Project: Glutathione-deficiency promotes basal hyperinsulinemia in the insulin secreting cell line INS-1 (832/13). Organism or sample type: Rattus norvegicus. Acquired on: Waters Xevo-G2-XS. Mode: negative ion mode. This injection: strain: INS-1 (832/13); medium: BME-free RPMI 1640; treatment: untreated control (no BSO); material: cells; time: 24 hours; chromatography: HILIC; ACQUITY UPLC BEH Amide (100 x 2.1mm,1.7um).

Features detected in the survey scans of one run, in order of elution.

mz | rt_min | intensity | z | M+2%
141.016 | 1.49 | 8.9e3 | - | -
136.006 | 1.52 | 2.8e4 | - | -
163.018 | 1.52 | 1.7e4 | - | -
801.570 | 1.55 | 1.1e4 | - | -
823.561 | 1.55 | 9.6e3 | - | -
849.578 | 1.55 | 7.3e3 | - | -
233.923 | 1.56 | 6.1e3 | - | -
297.152 | 1.57 | 1.4e4 | - | -
337.235 | 1.57 | 9.8e3 | 1 | -
254.905 | 1.57 | 8.3e3 | - | -
165.056 | 1.58 | 1.9e4 | - | -
365.266 | 1.58 | 5.6e3 | - | -
417.212 | 1.59 | 5.1e3 | - | -
265.146 | 1.59 | 8.8e3 | - | -
552.320 | 1.59 | 7.0e3 | 1 | -
747.517 | 1.60 | 4.1e4 | - | -
157.086 | 1.60 | 2.1e4 | - | -
236.123 | 1.60 | 1.3e4 | - | -
760.492 | 1.60 | 6.5e3 | - | -
342.087 | 1.60 | 4.3e4 | 1 | 6
332.058 | 1.60 | 2.5e4 | 1 | 36
357.050 | 1.60 | 7.3e3 | - | -
398.095 | 1.61 | 1.6e4 | - | -
378.084 | 1.61 | 8.2e3 | 1 | -
107.035 | 1.61 | 6.6e3 | - | -
181.024 | 1.61 | 5.7e3 | - | -
434.026 | 1.61 | 1.9e4 | 1 | 14
254.905 | 1.61 | 1.1e4 | - | -
356.049 | 1.62 | 4.4e4 | - | -
333.207 | 1.62 | 2.5e4 | 1 | -
292.060 | 1.62 | 1.7e4 | - | -
662.476 | 1.62 | 7.9e3 | 1 | -
187.133 | 1.62 | 6.6e3 | - | -
183.102 | 1.62 | 6.5e3 | - | -
719.481 | 1.62 | 5.6e3 | - | -
233.923 | 1.64 | 8.8e3 | - | -
234.920 | 1.64 | 6.4e3 | - | -
292.891 | 1.64 | 5.8e3 | - | -
314.926 | 1.64 | 7.0e3 | - | -
238.037 | 1.65 | 5.4e3 | - | -
363.250 | 1.66 | 6.3e3 | 1 | -
341.269 | 1.66 | 2.8e4 | 1 | -
256.962 | 1.66 | 2.0e4 | - | -
214.913 | 1.66 | 1.2e4 | 1 | -
211.097 | 1.66 | 8.2e3 | - | -
775.543 | 1.66 | 7.5e3 | - | -
264.160 | 1.66 | 6.1e3 | - | -
265.146 | 1.69 | 8.4e3 | 1 | -
301.107 | 1.72 | 2.8e4 | 1 | -
247.119 | 1.72 | 3.3e4 | - | -
207.124 | 1.72 | 2.7e4 | - | -
236.120 | 1.72 | 1.6e4 | - | -
219.123 | 1.72 | 8.1e3 | - | -
821.582 | 1.72 | 5.6e3 | - | -
851.567 | 1.73 | 7.5e3 | - | -
303.105 | 1.73 | 9.4e3 | - | -
122.071 | 1.74 | 2.5e4 | - | -
217.109 | 1.74 | 1.3e4 | 1 | -
236.123 | 1.75 | 1.6e4 | - | -
335.165 | 1.77 | 5.5e3 | - | -
824.549 | 1.78 | 9.1e3 | - | -
838.561 | 1.79 | 9.5e3 | 1 | -
902.595 | 1.80 | 9.7e3 | 1 | -
121.029 | 1.81 | 6.2e4 | - | -
796.579 | 1.81 | 5.6e3 | - | -
724.511 | 1.82 | 5.3e3 | - | -
236.123 | 1.82 | 1.2e4 | - | -
904.608 | 1.83 | 5.4e3 | 1 | -
752.530 | 1.83 | 5.1e3 | - | -
203.030 | 1.83 | 1.3e4 | - | -
772.571 | 1.85 | 5.8e3 | - | -
786.517 | 1.85 | 5.3e3 | - | -
212.339 | 1.86 | 9.0e3 | - | -
846.612 | 1.86 | 8.0e3 | - | -
159.101 | 1.88 | 6.7e3 | - | -
821.575 | 1.89 | 6.2e3 | 1 | -
202.020 | 1.89 | 8.6e3 | - | -
737.501 | 1.90 | 5.3e3 | - | -
337.236 | 1.91 | 6.3e3 | - | -
212.223 | 1.91 | 3.1e4 | - | -
736.497 | 1.91 | 1.2e4 | - | -
254.905 | 1.91 | 5.2e3 | - | -
211.097 | 1.92 | 6.9e3 | - | -
556.276 | 1.93 | 1.8e4 | - | -
775.536 | 1.93 | 8.8e3 | - | -
260.069 | 1.93 | 6.5e3 | - | -
217.001 | 1.94 | 5.7e3 | - | -
673.479 | 1.94 | 6.6e3 | 1 | -
772.536 | 1.94 | 5.7e3 | - | -
555.272 | 1.95 | 6.7e4 | - | -
236.123 | 1.95 | 6.3e3 | - | -
498.289 | 1.95 | 4.0e4 | 1 | -
535.302 | 1.95 | 6.3e3 | 1 | -
281.250 | 1.96 | 1.3e4 | - | -
731.542 | 1.96 | 6.8e3 | - | -
533.287 | 1.96 | 1.5e4 | 1 | -
532.275 | 1.96 | 7.3e3 | - | -
821.582 | 1.96 | 6.4e3 | 1 | -
281.247 | 1.98 | 1.3e4 | - | -
213.077 | 1.99 | 6.7e4 | - | -
531.273 | 1.99 | 3.1e4 | - | -
256.962 | 1.99 | 1.3e4 | - | -
242.174 | 2.00 | 1.8e4 | 1 | -
165.074 | 2.03 | 1.3e4 | - | -
801.574 | 2.05 | 9.0e3 | - | -
849.577 | 2.05 | 6.2e3 | - | -
772.525 | 2.05 | 6.9e3 | - | -
137.082 | 2.06 | 5.9e3 | - | -
228.159 | 2.08 | 6.7e3 | - | -
507.273 | 2.08 | 5.0e4 | 1 | -
137.985 | 2.09 | 1.0e4 | - | -
260.069 | 2.09 | 6.9e3 | - | -
872.605 | 2.09 | 5.1e3 | - | -
495.272 | 2.10 | 6.1e3 | 1 | -
333.205 | 2.10 | 5.2e3 | - | -
173.117 | 2.10 | 7.5e3 | - | -
483.272 | 2.11 | 6.4e4 | - | -
391.285 | 2.11 | 2.9e4 | 1 | -
505.257 | 2.11 | 9.3e3 | - | -
260.073 | 2.11 | 7.3e3 | - | -
482.260 | 2.12 | 9.2e3 | - | -
479.240 | 2.12 | 5.2e3 | - | -
165.067 | 2.12 | 8.9e3 | - | -
276.065 | 2.13 | 1.3e4 | - | -
217.004 | 2.13 | 7.3e3 | - | -
231.979 | 2.13 | 5.1e3 | - | -
266.107 | 2.13 | 1.0e4 | - | -
824.547 | 2.13 | 6.0e3 | - | -
481.256 | 2.14 | 4.6e4 | - | -
484.275 | 2.14 | 1.3e4 | - | -
254.905 | 2.14 | 6.3e3 | - | -
242.174 | 2.15 | 2.8e4 | 1 | -
158.060 | 2.15 | 1.3e4 | - | -
204.051 | 2.16 | 6.5e3 | - | -
227.093 | 2.17 | 1.0e4 | - | -
203.029 | 2.18 | 1.1e4 | - | -
260.073 | 2.18 | 7.8e3 | - | -
231.976 | 2.18 | 5.3e3 | - | -
904.606 | 2.19 | 9.0e3 | 1 | -
260.069 | 2.19 | 7.8e3 | - | -
906.624 | 2.19 | 9.7e3 | 1 | 38
918.616 | 2.19 | 8.5e3 | 1 | -
255.235 | 2.20 | 6.2e4 | - | -
810.573 | 2.20 | 6.2e3 | 1 | -
890.593 | 2.20 | 4.2e4 | 1 | -
876.580 | 2.20 | 3.0e4 | 1 | -
824.574 | 2.20 | 9.4e3 | - | -
920.633 | 2.20 | 8.6e3 | 1 | -
930.626 | 2.20 | 7.8e3 | 1 | 31
888.573 | 2.20 | 6.2e3 | 1 | -
833.598 | 2.20 | 5.8e3 | - | -
892.609 | 2.21 | 5.6e4 | 1 | -
878.595 | 2.21 | 4.3e4 | 1 | -
880.606 | 2.21 | 3.2e4 | 1 | 28
874.563 | 2.21 | 5.8e3 | 1 | -
255.232 | 2.21 | 6.2e4 | - | -
819.587 | 2.21 | 5.6e4 | - | -
894.620 | 2.21 | 3.5e4 | 1 | 37
821.581 | 2.21 | 1.7e4 | 1 | -
871.601 | 2.21 | 1.0e4 | - | -
928.608 | 2.21 | 1.0e4 | 1 | -
849.578 | 2.21 | 7.5e3 | - | -
131.070 | 2.21 | 6.3e3 | - | -
774.541 | 2.22 | 7.5e4 | 1 | -
806.574 | 2.22 | 3.0e4 | 1 | -
808.586 | 2.22 | 1.6e4 | 1 | -
200.129 | 2.22 | 8.5e3 | - | -
872.590 | 2.22 | 7.3e3 | - | -
760.517 | 2.22 | 6.0e3 | 1 | -
265.146 | 2.22 | 5.8e3 | - | -
750.536 | 2.22 | 7.7e4 | 1 | -
850.563 | 2.22 | 7.7e4 | 1 | -
926.602 | 2.22 | 5.1e3 | 1 | -
147.066 | 2.23 | 1.8e4 | - | -
719.465 | 2.23 | 1.3e4 | - | -
779.544 | 2.23 | 8.5e3 | - | -
862.565 | 2.23 | 7.4e3 | 1 | -
734.515 | 2.23 | 5.1e3 | - | -
870.615 | 2.23 | 3.1e4 | - | -
796.581 | 2.23 | 2.5e4 | 1 | -
902.596 | 2.23 | 6.1e3 | - | -
737.512 | 2.23 | 5.2e3 | - | -
721.486 | 2.24 | 5.8e4 | - | -
780.555 | 2.24 | 4.9e4 | 1 | -
838.564 | 2.24 | 4.2e4 | 1 | -
766.823 | 2.24 | 1.3e4 | - | -
840.872 | 2.24 | 6.3e3 | - | -
824.549 | 2.24 | 2.9e4 | 1 | -
695.466 | 2.24 | 2.6e4 | 1 | -
720.494 | 2.24 | 1.9e4 | - | -
823.560 | 2.24 | 9.9e3 | - | -
922.582 | 2.24 | 7.5e3 | 1 | 48
836.543 | 2.25 | 6.9e3 | 1 | -
858.616 | 2.25 | 6.4e3 | 1 | -
170.081 | 2.25 | 5.7e3 | - | -
784.583 | 2.26 | 1.9e4 | 1 | -
872.612 | 2.26 | 8.5e3 | - | -
725.515 | 2.26 | 3.4e4 | - | -
786.514 | 2.26 | 2.3e4 | 1 | -
812.545 | 2.26 | 2.2e4 | 1 | -
